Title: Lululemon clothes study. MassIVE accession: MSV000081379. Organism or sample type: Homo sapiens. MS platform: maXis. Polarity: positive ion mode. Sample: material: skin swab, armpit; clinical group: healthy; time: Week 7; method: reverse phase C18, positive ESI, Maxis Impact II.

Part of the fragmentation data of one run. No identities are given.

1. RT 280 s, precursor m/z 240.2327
above 60% of base peak:
240.2319
5-25%:
95.0871 183.1765 208.1218 221.0614 222.1939
below 5%:
203.0336

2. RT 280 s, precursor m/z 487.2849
above 60% of base peak:
487.2857
25-60%:
95.0843 98.1012 99.0860 131.0885 141.1212 149.1432 161.0354 162.0198 245.2287 420.7146 471.1632 471.2792 476.9260
5-25%:
133.1052 147.1145 156.1426 177.1300 189.1372 217.2348 220.8837 273.2509 291.2267 296.1632 309.2394 384.2591 395.2475 470.2781

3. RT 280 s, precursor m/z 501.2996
above 60% of base peak:
501.2926
25-60%:
97.1037 162.0199 247.0614 363.2383 405.2997 406.0096 483.2835 484.2889
5-25%:
95.0716 107.0842 109.1024 126.0219 135.1160 137.1421 159.0501 171.1176 179.1394 187.1431 229.9428 238.1471 268.1331 285.2708 287.2318 321.2350 339.2450 345.1910 465.2730

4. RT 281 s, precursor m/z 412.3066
above 60% of base peak:
412.3056
5-25%:
94.0343 153.1262 251.1986 410.2863
below 5%:
101.0641 113.0941 127.1128 132.0592 135.0765 135.1151 143.0819 145.1067 149.1308 175.0605 184.0743 191.1773 196.1044 205.1329 207.1716 229.0434 234.1866 252.2118 260.1611 298.9349 315.2237 364.8659 401.2519

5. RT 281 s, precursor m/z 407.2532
above 60% of base peak:
349.1964 407.2500
25-60%:
121.0396 162.0208 194.0683 216.1147 267.0740 312.1903 331.1396 388.2180 389.2076 405.2401
5-25%:
116.0056 139.0491 166.0855 209.1945 210.1894 223.2100 228.1732 241.1525 248.1453 252.1991 293.1409 313.0354 355.2640 356.2444 366.8695 387.2781

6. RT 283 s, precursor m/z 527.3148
above 60% of base peak:
527.3139
25-60%:
99.0819 133.1002 162.0299 199.1486 201.1649 349.2726 525.2996
5-25%:
119.0888 200.1381 223.1713 257.2240 283.0984 287.2483 350.2856 356.2256 367.1710 385.2000 391.1796 404.2735 405.6521 433.2275 453.1995 492.1425 499.2834 507.5002 509.3098 524.2991

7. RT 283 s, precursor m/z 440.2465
above 60% of base peak:
440.2453
25-60%:
81.0712 99.0789 145.0995 185.1351 187.0830 191.1416 284.2052 285.2738 311.0689 326.2331 339.1309 420.0689 425.2275 426.2589 438.2693
5-25%:
106.0676 157.0970 172.1166 173.1318 193.1540 206.1239 213.1214 301.2429 318.2727 323.2294 393.1673 438.3217

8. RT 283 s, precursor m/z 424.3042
above 60% of base peak:
424.3025
5-25%:
86.0219 93.0704 99.0799 104.1139 118.0847 121.1031 131.0542 133.0887 139.1150 147.1191 149.0968 167.1472 175.1132 215.1672 221.0848 235.2034 255.1235 273.1091 285.2637 311.1919 357.1621 365.2299 371.2654 386.1738 405.3072 422.2555 422.2864

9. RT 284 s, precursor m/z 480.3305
above 60% of base peak:
480.3319
5-25%:
85.0268 145.0492 145.0999 241.2007 477.2950
below 5%:
97.1037 99.0800 119.0857 121.0375 144.0987 145.1332 147.1144 154.0815 162.1136 176.1215 177.9763 195.1158 205.1416 223.8056 231.1491 240.1641 251.1189 257.2050 301.2466 414.2986 453.0387 478.2705

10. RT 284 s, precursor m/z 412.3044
above 60% of base peak:
412.3060
5-25%:
83.0612 100.1115 121.1010 124.0777 130.0508 144.1034 158.0837 168.1529 173.1319 178.1225 184.0745 187.1594 191.1775 211.1434 213.0750 215.1060 255.2159 265.1153 266.1735 274.1733 297.1474 311.2358 321.2544 339.2633 395.2354 400.0883 410.2175

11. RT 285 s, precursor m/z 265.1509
above 60% of base peak:
254.1385
25-60%:
105.0693 109.1082 113.9897 131.9997 163.1498 168.0154 175.0975 182.1020 190.1737 199.0802 201.1565 208.0641 213.8257 217.1260 224.1095 226.1683 232.1446 235.2088 245.1336 254.1099 254.9964 263.1561
5-25%:
174.1422 195.1130

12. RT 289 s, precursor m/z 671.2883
above 60% of base peak:
671.2875
5-25%:
159.0699 160.0308 233.0845 298.2671 455.2023 546.4847 663.8079 669.0053
below 5%:
133.0794 203.1865 247.1485 315.1068 316.2773 327.1903 329.2396 380.0693 383.1153 414.1671 455.1386 491.4555 494.2850 523.7334 537.1812 558.4770 613.6928 661.8596 669.2732

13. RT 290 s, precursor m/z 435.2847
above 60% of base peak:
435.2858
5-25%:
109.0956 121.0326 139.0509 140.0489 245.1645 417.3709
below 5%:
110.1025 118.0132 122.0428 123.1122 133.0978 162.0304 164.1559 177.0978 181.1141 186.1035 235.1169 268.1560 283.1249 295.2003 306.1708 318.0016 369.9003 404.7297 417.2977 433.1069 433.2934

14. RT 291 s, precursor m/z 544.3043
above 60% of base peak:
162.1136 544.3084
25-60%:
144.1008 153.0940 383.2010 514.8523 527.3034
5-25%:
103.0355 104.1108 128.0665 143.0580 163.1155 252.1768 258.9770 267.0673 280.1738 291.1834 292.0132 341.2683 385.2895 410.8746 461.6707 467.2242 485.2325 507.5222 516.4894 528.5114 536.3968

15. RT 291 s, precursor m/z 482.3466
above 60% of base peak:
482.3470
5-25%:
85.0282 108.0932 121.0965 133.0955 143.0794 145.0473 145.1090 147.0852 147.1158 167.1415 171.1129 178.9684 181.2160 223.0581 247.0577 280.2285 322.1273 335.2069 347.2727 405.2747 416.1878 443.1233 480.7292
below 5%:
109.1039 136.1222 224.9806 242.1120

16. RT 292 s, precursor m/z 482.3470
above 60% of base peak:
482.3489
5-25%:
85.0352 91.0527 99.0801 99.1176 105.0670 110.0734 144.1011 147.1178 157.1045 187.1102 238.1653 287.1167 303.2198 319.1856 363.1904 382.0601 396.8522 455.9424
below 5%:
93.0705 101.0621 107.1059 184.0781 204.1288 209.1053 223.1654 244.0933 313.1060

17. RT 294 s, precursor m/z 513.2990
above 60% of base peak:
513.2986
25-60%:
179.0831 196.1379 207.1143 215.1263 225.1182 238.1559 277.1754 281.2283 297.0373 317.1962 337.2118 353.8240 371.1118 409.9671 410.2857 442.2520 475.1655 497.2917
5-25%:
99.0819 203.1412 226.0723 251.2354 375.9807 421.2369 448.0630 471.1931 496.2797

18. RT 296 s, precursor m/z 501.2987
above 60% of base peak:
501.2978
25-60%:
305.2487
5-25%:
98.0459 116.0271 117.0698 133.0727 147.1143 161.1350 162.0232 164.0234 173.1334 175.1386 179.0454 190.9214 193.8604 203.1782 208.9297 217.1289 356.2370 363.2284 380.2662 398.2711 408.2587 466.2654 483.2924 484.2872 485.3057 499.2852

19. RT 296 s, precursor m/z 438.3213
above 60% of base peak:
438.3220
5-25%:
190.1297 307.1546 436.2829
below 5%:
93.0724 97.1115 99.0804 101.0782 117.0612 119.0867 139.0493 151.1073 161.0984 161.1338 177.1192 179.1460 192.1810 196.1380 259.2115 266.1246 266.1474 269.1676 277.2103 278.2209 301.2499 303.2233 335.2584 421.2290

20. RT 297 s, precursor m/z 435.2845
above 60% of base peak:
435.2849
25-60%:
99.0791
5-25%:
127.1097 137.1350 139.0445 140.0562 144.1018 151.1098 159.1171 161.1288 162.0180 163.1091 179.1440 219.2115 238.2298 241.1925 280.2308 303.1505 307.6644 312.8699 319.1973 340.2453 379.2549 384.1689 406.1055 418.2425 433.2518 433.2755

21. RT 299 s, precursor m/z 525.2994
above 60% of base peak:
525.2970
25-60%:
507.2899
5-25%:
84.0549 87.0480 99.0767 109.0901 113.0452 116.0171 133.1057 147.0730 147.1140 154.1330 162.0199 173.1308 187.1501 189.0134 197.1328 203.1664 215.1410 230.1897 231.1697 245.1424 283.2419 329.2491 404.2605 423.2679 465.2801 466.5524

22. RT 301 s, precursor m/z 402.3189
above 60% of base peak:
402.3206
25-60%:
400.3053
5-25%:
107.0932 109.0850 129.0462 130.0549 144.0991 146.0458 158.1316 183.0109 192.1832 205.1952 209.1911 270.9209 292.8300 305.1014 325.2295 326.2502 327.0385 336.1952 369.8422 370.1410 374.8069 375.0228 383.2808 384.2225 384.2948 390.8626

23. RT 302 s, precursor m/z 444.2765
above 60% of base peak:
444.2778
25-60%:
119.0864 186.8975 191.1330 202.1430 220.1408 295.1989 296.1280 305.2437 323.2578 355.2272 426.2683 427.2661 442.3536 442.6745
5-25%:
161.0956 189.1703 238.1556 245.2142 263.9293 282.2542 295.2480 312.2075 339.0313 347.2502 401.0120 406.1409 425.0502

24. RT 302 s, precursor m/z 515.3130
above 60% of base peak:
515.3140
5-25%:
81.0586 93.0761 123.1187 127.1115 133.0954 161.1372 177.0234 177.1556 191.1734 196.9193 203.1763 221.1910 235.0953 257.1853 263.0533 269.1377 273.2596 281.2313 319.2882 320.2624 337.2761 350.2291 367.9760 413.2513 426.0855 479.0145 498.4998

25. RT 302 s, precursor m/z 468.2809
above 60% of base peak:
468.2758
25-60%:
93.0703 107.0892 144.0815 231.1183 421.8579 466.3503
5-25%:
99.0798 101.0399 131.0836 133.1008 141.0354 145.0297 148.1133 152.0681 155.1434 161.1310 171.0442 173.1027 186.9220 187.1452 196.1739 199.1529 255.0690 269.1017 301.2735 323.1931 338.1775

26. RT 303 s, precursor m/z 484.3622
above 60% of base peak:
484.3622
5-25%:
105.0702 281.2455 376.7761
below 5%:
85.0296 95.0849 111.0742 131.0858 133.0954 135.1187 142.9388 146.0522 162.0195 173.0529 173.1402 201.1194 245.2263 249.1875 272.1616 281.1545 282.2107 305.2517 309.0661 356.1198 371.0078 429.7478 467.3401 479.3719

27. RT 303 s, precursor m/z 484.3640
above 60% of base peak:
484.3628
5-25%:
85.0304 93.0762 99.0819 110.1026 123.1189 130.0438 174.1290 240.2256 281.2509 305.2482 319.2816 340.1291 412.3253 417.8229 437.6780
below 5%:
135.0464 171.1382 217.1875 245.1553 277.2151 324.2613 353.2773 374.8193 392.2240 413.2923 419.1754 443.1445

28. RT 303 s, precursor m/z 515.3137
above 60% of base peak:
515.3154
25-60%:
319.2635
5-25%:
95.0820 99.0779 107.0873 123.0813 141.1328 159.1227 171.1122 177.1626 203.1789 205.1700 222.1787 273.2569 291.2646 303.1711 321.9274 337.2701 341.8906 369.2420 394.2783 395.2846 403.2449 439.4797 464.7999 467.1169 498.2870 498.4204

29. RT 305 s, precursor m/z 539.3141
above 60% of base peak:
539.3103
5-25%:
95.0915 99.0800 127.0411 141.1401 162.0198 169.0968 188.1114 201.1626 202.1548 209.1399 218.1514 255.1841 307.2455 321.2348 325.2613 327.1260 339.2925 352.6678 389.2287 407.1418 419.2859 446.2863 464.7445 504.3203 522.2916 536.9697 537.2928

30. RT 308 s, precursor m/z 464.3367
above 60% of base peak:
464.3380
5-25%:
85.0293 91.0566 97.0586 121.1011 147.1174 157.1096 161.1415 167.1416 171.1188 183.1194 187.1581 189.1152 227.1339 236.1690 239.1808 245.1401 285.2203 299.9037 367.1790 403.2355 404.2779 427.1068 461.0728 462.3220
below 5%:
177.1299 203.1670 263.0411

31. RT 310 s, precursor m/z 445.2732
above 60% of base peak:
428.2427 445.2697
25-60%:
116.0154 162.0184 162.0224 352.2236 429.2489
5-25%:
95.0852 96.0837 109.1002 123.1152 133.0678 136.0059 143.0269 163.0273 164.0196 179.0482 231.2091 247.0794 249.2198 250.2221 263.0338 267.2268 337.8845 344.0069 372.2515 376.7296 430.2862

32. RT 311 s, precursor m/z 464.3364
above 60% of base peak:
464.3358
25-60%:
95.0752 105.0729 162.1107 185.0859 279.1777 293.8499 402.1612 446.8490 462.3079
5-25%:
119.0842 130.0459 139.1711 171.0989 171.1197 189.1229 205.1582 233.1086 245.1362 255.2153 273.1645 276.2076 296.8446 368.8818 374.8110 428.8399 444.3309 452.0546

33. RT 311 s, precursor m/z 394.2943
above 60% of base peak:
394.2946
25-60%:
333.2014
5-25%:
85.0258 104.0100 107.0830 126.0505 137.1300 144.1006 145.0992 156.0774 179.1041 215.1902 225.1656 251.0204 268.2497 287.0655 333.1460 334.2153 335.2685 335.3060 336.8858 346.2711 351.1240 352.0912 379.2113 379.2540 392.2795 392.3416

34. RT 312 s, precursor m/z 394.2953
above 60% of base peak:
394.3002
25-60%:
126.0531 268.2626 290.2432 333.2025 335.3025 392.2789
5-25%:
85.0265 109.1017 110.0774 144.0991 145.1065 159.0849 176.0682 205.0785 207.1799 269.2664 270.2628 289.0903 332.8300 334.2134 336.3039 337.3102 353.2432 357.2272 368.2129 386.4120 392.0775

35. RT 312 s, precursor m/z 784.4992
above 60% of base peak:
370.2942
25-60%:
268.2626 371.3197
5-25%:
135.1180 210.1949 269.2693 371.3009 372.3226 393.3068 394.3799
below 5%:
85.0254 153.1260 269.1769 308.0587 311.2198 312.2212 319.0971 360.0957 370.4058 371.2150 390.7971 397.0142 436.2788 574.1867 700.0829 731.6727 752.8701 782.4180

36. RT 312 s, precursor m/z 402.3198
above 60% of base peak:
400.3024 402.3200
25-60%:
85.0311 115.0721 130.0469 173.0635 183.1620 237.2253 253.1453 270.0958 352.1923 358.2086 400.2149
5-25%:
95.0480 144.1007 145.0501 147.0779 211.2385 219.0519 238.2110 268.2628 293.2632 314.8168 325.2334 327.2117 362.0066 362.1355 396.2765

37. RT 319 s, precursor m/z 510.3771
above 60% of base peak:
510.3823
5-25%:
121.0638 135.0974 137.0604 145.0516 147.1265 155.1214 180.0840 200.1551 265.1478 271.2386 282.2715 313.1167 342.8932 356.7936 357.2844 359.2957 362.1590 379.2046 415.1571 415.2058 419.7999 424.2469 424.4807 434.2646 442.4911 449.2666 499.7555

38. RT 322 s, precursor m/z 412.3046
above 60% of base peak:
412.3053
25-60%:
147.0749 193.1983
5-25%:
85.0347 93.0705 95.0987 101.0561 101.0701 109.0978 111.1185 122.0122 145.0516 149.1260 151.1489 202.1095 209.1855 211.2041 212.1110 227.0437 235.2057 255.1999 351.9650 353.0979 355.4294 364.3033 390.8568 395.2923 410.3142

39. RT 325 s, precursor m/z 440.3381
above 60% of base peak:
440.3349
25-60%:
85.0254 151.1461 356.0070
5-25%:
85.1080 92.0548 95.0868 102.0473 108.0889 109.0996 135.1017 145.0489 157.0418 163.1189 168.0905 173.0529 185.0751 189.1640 225.0760 246.9104 263.0403 301.1352 323.2216 337.1125 338.3166 342.2547 385.2539 393.2297

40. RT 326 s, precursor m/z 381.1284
above 60% of base peak:
141.0193 341.1384 359.1407 364.1479 381.1273
25-60%:
85.0253 95.0889 112.0671 175.0788 175.1051 194.1931 205.1899 208.0697 208.9669 229.9454 237.0753 239.1280 275.1492 276.1087 279.1481 324.2683 325.2373 327.1075 329.1421 341.2096 362.9168 365.0977 365.1486

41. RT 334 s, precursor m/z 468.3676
above 60% of base peak:
468.3685
5-25%:
99.0796 109.0999 123.1124 127.1084 156.0754 159.0325 175.1469 213.9801 242.1434 283.1187 285.1933 307.2648 364.2693 466.3043
below 5%:
147.1168 151.1098 162.0199 167.0778 201.1651 228.1163 240.2383 443.2163 451.1206 453.3398 460.2220 466.2527 466.3559

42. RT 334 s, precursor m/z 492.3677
above 60% of base peak:
492.3676
25-60%:
85.0274
5-25%:
101.0622 107.0895 125.0980 131.0862 147.1168 157.0971 162.1111 176.1559 199.1393 217.1672 258.9006 299.1729 319.1917 327.0900 352.2491 368.7681 382.2433 407.2383 409.8466 433.2527 439.0169 452.8226 455.2626 474.2375 490.3621 490.7899

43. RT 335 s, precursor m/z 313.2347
above 60% of base peak:
313.2348
5-25%:
124.0821 135.1160 149.0543 160.1344 202.1124 213.0780 245.1400 251.0053 255.2160 266.2807 268.2645 277.2221 311.1266
below 5%:
144.9150 183.0142 295.1255

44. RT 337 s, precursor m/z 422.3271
above 60% of base peak:
422.3268
25-60%:
320.2950
5-25%:
93.0706 95.0833 110.0965 117.0936 119.0933 133.0843 162.0783 163.1194 217.1438 227.0649 244.2274 281.1720 288.9184 321.2564 321.2989 324.2115 337.1172 344.1299 383.4514 391.0265 393.1559 404.2219 405.0551 405.1641 412.0267 420.3009

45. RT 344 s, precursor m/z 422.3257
above 60% of base peak:
422.3246
25-60%:
85.1046 110.0735 113.0625 173.1346 361.2435 405.1522
5-25%:
85.0274 106.0759 107.0091 181.1225 218.0603 237.1063 242.9871 321.1849 322.3352 328.3843 349.0347 349.8090 362.2235 363.2627 369.1468 393.1834 397.4875 404.7144 405.1151 420.2530 420.4041

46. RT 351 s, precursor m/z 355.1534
above 60% of base peak:
355.1539
25-60%:
296.2950
5-25%:
90.9748 147.1096 148.0579 169.2056 190.9545 209.2062 233.1852 259.9558 279.2317 297.2985 313.1836 321.1527 331.1921 331.2993 332.2061 335.1764 335.3205 336.1524 337.2706 340.2542 353.1616 353.2851

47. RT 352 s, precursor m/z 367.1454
above 60% of base peak:
367.1469
25-60%:
243.1633 261.1682
5-25%:
85.0275 85.1010 118.0828 138.9415 173.1558 225.1636 232.9940 235.1420 241.1748 261.2486 263.2061 269.1805 277.1694 279.1891 287.1866 289.2471 304.3034 305.2024 306.2104 308.8818 349.1188 350.1347 351.1330 362.2392 365.2607

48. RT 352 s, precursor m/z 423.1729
above 60% of base peak:
405.1594 423.1758
25-60%:
85.0283 117.0916 129.0618 174.1347 192.9828 217.1969 219.1736 240.9823 255.1114 259.1413 270.2409 285.1063 304.1575 333.0602 342.6983 344.1931 351.1290 351.1666 352.1263 369.1366 379.0889 387.1433 388.1574 388.2163 406.1646 421.3430

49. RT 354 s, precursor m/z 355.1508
above 60% of base peak:
296.2903
25-60%:
123.1170 142.9445 182.1265 242.1314 247.0898 285.1837 303.1650 331.1984 336.3246 353.1398 353.3456
5-25%:
185.0217 210.1957 210.8834 268.2182 313.1905 336.3611 337.1030 337.1615 338.2814

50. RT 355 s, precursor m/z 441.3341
above 60% of base peak:
441.3338
25-60%:
130.0506 147.0738 169.1096 173.0564 289.8700 423.3173
5-25%:
84.0989 95.0734 107.0914 130.0688 131.0405 135.0788 139.1103 162.1136 181.0232 194.8821 243.0986 249.1628 259.2337 304.3062 313.1447 332.0934 367.1595 405.3232 416.7043 418.1569 423.2750

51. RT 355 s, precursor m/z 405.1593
above 60% of base peak:
405.1605
25-60%:
85.1008 243.1607 255.0981 258.9997 351.1292 352.1292 369.1235 385.1609 388.1510 398.1624
5-25%:
247.1268 295.0569 307.1335 309.1681 319.0468 334.2490 350.1365 351.0911 353.1577 355.6996 359.1446 367.2015 368.1294 387.0901 388.3567 396.7252 401.1882
